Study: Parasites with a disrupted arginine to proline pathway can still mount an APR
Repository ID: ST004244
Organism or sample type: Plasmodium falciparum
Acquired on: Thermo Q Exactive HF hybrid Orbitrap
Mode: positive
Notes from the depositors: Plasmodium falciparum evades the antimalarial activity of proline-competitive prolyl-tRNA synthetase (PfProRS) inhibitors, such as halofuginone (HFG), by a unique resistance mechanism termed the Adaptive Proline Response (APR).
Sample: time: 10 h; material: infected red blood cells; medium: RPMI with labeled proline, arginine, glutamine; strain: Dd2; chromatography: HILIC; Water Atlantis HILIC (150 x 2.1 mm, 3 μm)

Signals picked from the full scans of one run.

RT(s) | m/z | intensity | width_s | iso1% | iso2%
580 | 74.096 | 1.9e6 | 2 | - | -
580 | 178.122 | 7.3e5 | 4 | - | -
581 | 158.027 | 2.6e6 | 4 | - | -
581 | 74.096 | 1.9e6 | 1 | - | -
581 | 231.116 | 7.2e5 | 147 | - | -
581 | 175.119 | 1.7e6 | 2 | - | -
582 | 118.086 | 2.0e6 | 3 | - | -
582 | 117.087 | 1.6e6 | 2 | - | -
582 | 118.065 | 6.7e5 | 4 | - | -
582 | 144.982 | 6.7e5 | 4 | - | -
582 | 100.075 | 3.1e6 | 3 | - | -
582 | 133.097 | 2.5e6 | 2 | - | -
582 | 167.013 | 1.2e6 | 3 | - | -
582 | 124.087 | 7.0e5 | 2 | - | -
582 | 172.133 | 6.2e5 | 20 | - | -
583 | 89.107 | 2.9e6 | 1 | - | -
583 | 117.087 | 1.0e6 | 3 | - | -
583 | 90.104 | 6.8e5 | 2 | - | -
583 | 102.128 | 5.3e5 | 5 | - | -
583 | 74.096 | 2.0e6 | 1 | - | -
583 | 247.166 | 7.5e5 | 43 | - | -
583 | 148.116 | 9.3e5 | 1 | - | -
583 | 73.078 | 8.5e5 | 5 | - | -
583 | 124.087 | 6.9e5 | 1 | - | -
584 | 100.075 | 2.6e6 | 2 | - | -
584 | 118.071 | 2.5e6 | 2 | - | -
584 | 172.133 | 6.1e5 | 2 | - | -
584 | 141.000 | 7.7e5 | 3 | - | -
585 | 118.065 | 5.6e5 | 2 | - | -
585 | 89.107 | 2.4e6 | 2 | - | -
585 | 130.159 | 6.7e5 | 4 | - | -
585 | 115.087 | 3.6e5 | 4 | - | -
585 | 118.086 | 1.9e6 | 3 | - | -
585 | 124.087 | 6.9e5 | 4 | - | -
585 | 197.173 | 4.7e5 | 6 | - | -
586 | 141.000 | 6.8e5 | 2 | - | -
586 | 125.986 | 2.8e6 | 2 | - | -
586 | 102.128 | 5.8e5 | 4 | - | -
586 | 142.026 | 4.0e5 | 7 | - | -
586 | 187.225 | 1.3e6 | 2 | - | -
586 | 163.133 | 5.9e5 | 22 | - | -
587 | 158.027 | 2.1e6 | 2 | - | -
587 | 144.102 | 4.4e5 | 5 | 10 | -
587 | 100.075 | 2.8e6 | 1 | - | -
587 | 74.096 | 1.9e6 | 1 | - | -
587 | 122.071 | 1.2e6 | 1 | - | -
587 | 167.013 | 1.2e6 | 6 | - | -
587 | 118.071 | 1.1e6 | 1 | - | -
587 | 172.133 | 6.6e5 | 4 | - | -
587 | 130.086 | 2.1e6 | 7 | - | -
587 | 143.997 | 4.3e5 | 6 | - | -
588 | 118.086 | 1.7e6 | 1 | - | -
588 | 117.087 | 3.8e5 | 4 | - | -
588 | 125.986 | 2.8e6 | 2 | - | -
588 | 89.107 | 2.1e6 | 1 | - | -
588 | 100.075 | 2.9e6 | 1 | - | -
588 | 141.000 | 8.4e5 | 3 | - | -
588 | 116.071 | 5.3e5 | 6 | - | -
589 | 144.048 | 1.8e6 | 2 | - | -
589 | 174.160 | 1.3e6 | 2 | - | -
589 | 89.107 | 1.9e6 | 11 | - | -
589 | 177.119 | 1.8e6 | 3 | - | -
589 | 118.086 | 1.7e6 | 8 | - | -
589 | 167.013 | 1.2e6 | 5 | - | -
589 | 124.087 | 7.4e5 | 4 | - | -
589 | 130.159 | 6.8e5 | 4 | - | -
589 | 144.982 | 6.6e5 | 9 | - | -
589 | 73.078 | 5.3e5 | 6 | - | -
589 | 234.181 | 2.1e6 | 5 | 12 | -
589 | 172.133 | 6.1e5 | 1 | - | -
590 | 174.160 | 1.3e6 | 2 | - | -
590 | 118.065 | 6.4e5 | 1 | - | -
590 | 158.027 | 2.4e6 | 4 | - | -
590 | 216.085 | 1.4e6 | 38 | - | -
590 | 84.960 | 1.1e6 | 6 | - | -
590 | 266.108 | 4.0e5 | 5 | 15 | 52
590 | 100.075 | 3.1e6 | 3 | - | -
590 | 144.048 | 2.6e6 | 4 | - | -
590 | 141.000 | 7.5e5 | 1 | - | -
591 | 84.081 | 3.8e5 | 8 | - | -
591 | 100.075 | 2.9e6 | 2 | - | -
592 | 141.000 | 8.6e5 | 3 | - | -
592 | 197.173 | 4.2e5 | 4 | - | -
592 | 188.175 | 4.0e5 | 1 | - | -
592 | 144.982 | 6.2e5 | 2 | - | -
592 | 135.097 | 5.5e5 | 4 | - | -
592 | 100.075 | 2.9e6 | 1 | - | -
592 | 118.065 | 7.0e5 | 4 | - | -
593 | 163.133 | 5.0e5 | 2 | - | -
593 | 124.087 | 6.9e5 | 2 | - | -
593 | 100.075 | 2.8e6 | 1 | - | -
593 | 125.986 | 2.4e6 | 3 | - | -
593 | 177.119 | 6.8e5 | 2 | - | -
593 | 144.982 | 6.1e5 | 4 | - | -
594 | 174.160 | 2.5e6 | 5 | 8 | -
594 | 124.087 | 7.1e5 | 2 | - | -
594 | 163.133 | 5.1e5 | 4 | - | -
594 | 130.159 | 6.9e5 | 3 | - | -
594 | 172.133 | 6.4e5 | 5 | - | -
594 | 118.065 | 5.1e5 | 1 | - | -
